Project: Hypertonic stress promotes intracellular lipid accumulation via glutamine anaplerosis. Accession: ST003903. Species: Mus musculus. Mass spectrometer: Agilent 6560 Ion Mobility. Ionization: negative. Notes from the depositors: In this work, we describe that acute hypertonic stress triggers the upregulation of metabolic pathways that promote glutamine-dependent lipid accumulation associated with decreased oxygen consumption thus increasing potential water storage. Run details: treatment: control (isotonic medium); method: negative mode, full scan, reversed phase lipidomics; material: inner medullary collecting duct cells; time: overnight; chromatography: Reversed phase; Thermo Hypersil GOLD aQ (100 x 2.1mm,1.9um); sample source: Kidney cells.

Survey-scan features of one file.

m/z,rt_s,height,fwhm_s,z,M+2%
591.5718,780,6.4e4,26,1,21
795.5309,780,5.0e4,7,1,-
1518.1204,780,4.3e4,9,1,55
1492.1044,780,3.2e4,8,1,66
1545.1439,780,2.9e4,14,-,-
864.6111,781,2.5e5,10,1,-
786.5322,781,2.1e5,13,-,-
648.4969,781,3.4e4,7,1,70
582.5108,783,3.5e6,7,1,8
536.5049,783,2.3e5,7,1,8
913.5805,783,2.2e5,11,1,18
1442.0902,783,2.7e4,11,1,45
1531.1465,783,2.6e4,10,1,-
736.5499,784,9.9e5,10,1,11
760.5294,784,7.1e5,30,-,-
761.5433,784,3.4e5,16,-,-
674.5119,784,2.6e5,10,1,13
847.5697,784,1.1e5,12,1,-
599.5007,784,5.5e4,9,1,-
165.0193,784,4.0e4,16,-,-
572.4813,784,3.8e4,8,1,41
608.5260,786,4.5e4,9,1,-
1546.1386,786,2.4e4,21,1,-
740.5237,787,4.1e5,9,1,-
698.5130,787,3.7e5,18,1,-
700.5269,787,1.7e5,15,-,-
887.5656,788,4.7e6,8,1,14
710.5132,788,9.3e4,8,1,-
1605.1287,788,7.3e4,9,1,50
955.5518,788,6.4e4,8,1,17
827.5826,788,4.3e4,19,-,-
581.5262,790,6.3e4,12,-,-
621.5822,790,6.1e4,13,1,15
874.5842,790,2.6e4,23,-,-
832.5715,791,3.1e4,7,1,-
1410.8452,792,6.6e4,6,1,33
666.5093,792,3.7e4,23,1,-
875.5670,793,9.8e4,8,1,16
701.5288,793,8.3e4,14,1,22
1436.8610,793,2.9e4,8,1,45
762.5656,794,3.4e6,15,1,12
854.5920,794,1.2e6,7,1,15
880.6067,794,3.9e5,7,1,17
792.5549,794,3.0e5,8,1,16
1480.1274,794,5.6e4,13,1,46
842.5917,794,5.6e4,16,1,21
1572.1544,794,4.0e4,7,1,74
1506.1414,794,3.4e4,9,1,-
906.6198,794,3.1e4,7,1,-
788.5812,795,1.0e6,11,1,14
733.5470,795,2.0e5,6,1,12
1484.1025,795,1.1e5,7,1,47
1534.0917,795,5.5e4,4,1,-
1510.1179,795,5.4e4,7,1,-
834.5279,795,5.2e4,6,1,-
1576.1362,795,3.8e4,5,1,58
800.5767,795,3.6e4,8,-,-
826.5936,795,3.4e4,10,-,-
1598.1653,795,2.8e4,9,1,52
766.5397,796,4.0e6,6,1,12
837.5525,796,3.4e4,7,-,-
1526.1155,797,2.5e5,6,1,48
1522.1405,797,1.8e5,7,1,43
1548.1549,797,9.0e4,8,1,51
759.5623,797,7.0e4,9,-,-
1552.1304,797,5.4e4,8,1,50
1614.1658,797,4.9e4,6,1,-
1500.1001,797,4.7e4,6,1,-
1496.1224,797,4.1e4,6,1,49
778.5610,798,1.8e6,8,1,12
873.5773,798,5.6e4,24,-,-
901.5811,798,4.2e4,9,1,18
1538.1361,799,2.0e5,7,1,47
872.5631,799,9.2e4,14,-,-
804.5774,800,1.4e7,11,1,12
1564.1531,800,8.7e5,9,1,50
863.5661,801,7.9e5,10,1,15
1623.1415,801,5.7e4,8,1,51
1450.0840,801,2.5e4,8,1,44
716.5241,802,2.8e6,9,1,10
1476.0998,802,3.1e5,8,1,43
1534.1191,802,3.7e4,7,1,-
1434.0667,802,2.9e4,9,1,42
654.5316,802,2.6e4,9,1,-
1590.1680,803,5.0e5,10,1,51
774.5446,803,4.1e5,8,-,-
584.5258,803,7.4e4,8,1,-
1502.1150,804,2.7e5,8,1,48
1460.0807,804,3.5e4,9,1,45
742.5397,805,2.0e6,8,1,14
775.5506,805,4.9e5,10,-,-
686.5131,805,4.3e4,7,1,-
1649.1554,805,3.8e4,9,1,51
1561.1543,805,2.5e4,8,-,-
830.5921,806,6.4e6,10,1,13
775.5916,806,3.2e5,8,-,-
1616.1818,806,1.5e5,8,1,52
1529.1326,806,1.0e5,8,1,18
664.5132,806,5.6e4,13,1,-
760.5573,806,3.1e4,4,-,-
1536.1392,807,5.9e4,9,-,-
898.5786,807,5.7e4,25,1,21
1327.0766,808,7.5e4,9,-,-
801.6069,808,5.7e4,7,1,15
1356.1028,809,4.9e5,9,1,39
1294.0661,809,4.5e5,8,1,38
1382.1186,810,6.0e5,9,1,42
1302.0714,810,3.6e5,8,1,40
1268.0502,810,3.1e5,8,1,35
1318.0659,810,2.8e4,10,1,-
597.5320,811,2.3e7,12,1,4
550.5210,811,4.0e6,10,1,7
1328.0859,811,1.5e5,8,1,48
1148.0524,811,1.2e5,7,1,33
248.9726,812,1.9e5,8,1,-
860.7707,812,2.6e4,8,1,32
596.5319,813,2.5e7,16,-,-
1276.0555,813,3.9e5,6,1,41
613.5160,813,1.7e5,16,1,10
1408.1317,813,4.5e4,9,1,43
1366.1201,813,3.4e4,10,1,42
586.4972,814,1.9e5,13,1,37
724.5291,815,8.2e5,8,1,-
801.5754,815,1.6e5,9,1,-
1305.0857,815,8.5e4,11,1,19
792.5649,816,9.0e4,12,1,-
1340.0864,816,4.1e4,11,1,49
889.5813,817,8.7e5,9,1,16
812.5756,817,1.5e5,11,1,-
864.6089,817,1.5e5,14,1,-
165.0193,817,6.7e4,37,1,-
873.5817,817,6.0e4,9,1,-
1320.0794,817,3.1e4,18,1,42
880.6059,818,4.3e4,10,1,-
827.5916,818,3.2e4,11,1,-
1548.1328,819,3.0e4,13,1,-
776.5661,820,6.1e5,10,1,-
1574.1447,820,3.4e4,12,1,-
788.5468,821,1.8e6,16,1,13
712.5285,821,2.7e4,10,1,-
915.5958,822,1.1e5,9,1,18
1537.1393,822,4.7e4,11,1,-
747.5598,822,3.7e4,8,1,20
1562.1519,822,3.0e4,14,1,-
811.5307,822,2.9e4,21,-,-
750.5449,823,2.5e6,8,1,-
818.5327,823,4.9e4,8,1,-
803.5867,823,4.5e4,24,-,-
1540.1029,823,3.6e4,7,1,65
801.6032,823,3.1e4,8,-,-
1520.1176,823,2.5e4,12,1,-
768.5548,824,6.3e5,10,1,14
529.4623,824,4.1e4,6,1,-
840.6122,825,6.7e5,12,1,15
810.5270,825,5.4e4,22,-,-
838.5965,826,1.8e5,19,1,-
738.5441,826,1.4e5,8,1,-
856.6074,827,7.4e5,17,1,16
730.5393,827,3.4e5,7,1,11
815.5997,828,3.1e5,20,-,-
779.5749,828,1.4e5,17,1,9
674.5127,828,3.9e4,7,1,-
1460.1046,829,3.5e4,8,1,-
1539.1487,829,2.7e4,25,-,-
700.5292,830,6.4e6,7,1,-
1402.0626,830,1.6e5,6,1,42
1252.0547,830,7.8e4,8,1,37
1486.1190,830,5.6e4,10,1,50
1490.0806,830,5.6e4,8,1,50
756.5552,830,5.4e4,14,1,-
1512.1336,830,5.2e4,14,1,-
849.5842,830,4.9e4,11,1,17
1496.1281,830,4.9e4,11,1,-
707.6555,830,3.6e4,20,1,18
1428.0779,831,8.7e4,7,1,50
1454.0922,831,5.3e4,7,1,45
1522.1388,831,2.5e4,23,1,-
726.5447,832,1.8e6,11,1,-
794.5703,832,4.7e5,8,1,15
1475.1222,832,2.8e4,8,1,29
818.5919,833,5.2e5,10,1,17
1444.1078,833,6.4e4,7,1,-
740.5584,833,5.4e4,9,1,-
1418.0924,833,2.7e4,8,1,-
844.6070,834,2.1e5,11,1,16
1470.1174,834,5.3e4,11,1,-
766.5679,834,2.8e4,6,1,-
762.5662,835,9.7e5,11,1,-
866.6275,835,2.3e5,10,1,16
676.5287,835,8.0e4,7,1,14
875.6004,835,4.6e4,13,1,21
788.5772,836,2.3e6,7,1,-
768.5552,836,1.3e6,7,1,13
610.5419,836,4.4e5,7,1,10
1532.1471,836,3.3e4,8,1,-
1506.1331,836,2.5e4,10,1,-
702.5437,837,1.6e6,9,1,10
814.5966,837,6.1e5,20,-,-
882.6219,837,1.9e5,15,1,17
633.6188,837,1.0e5,12,1,-
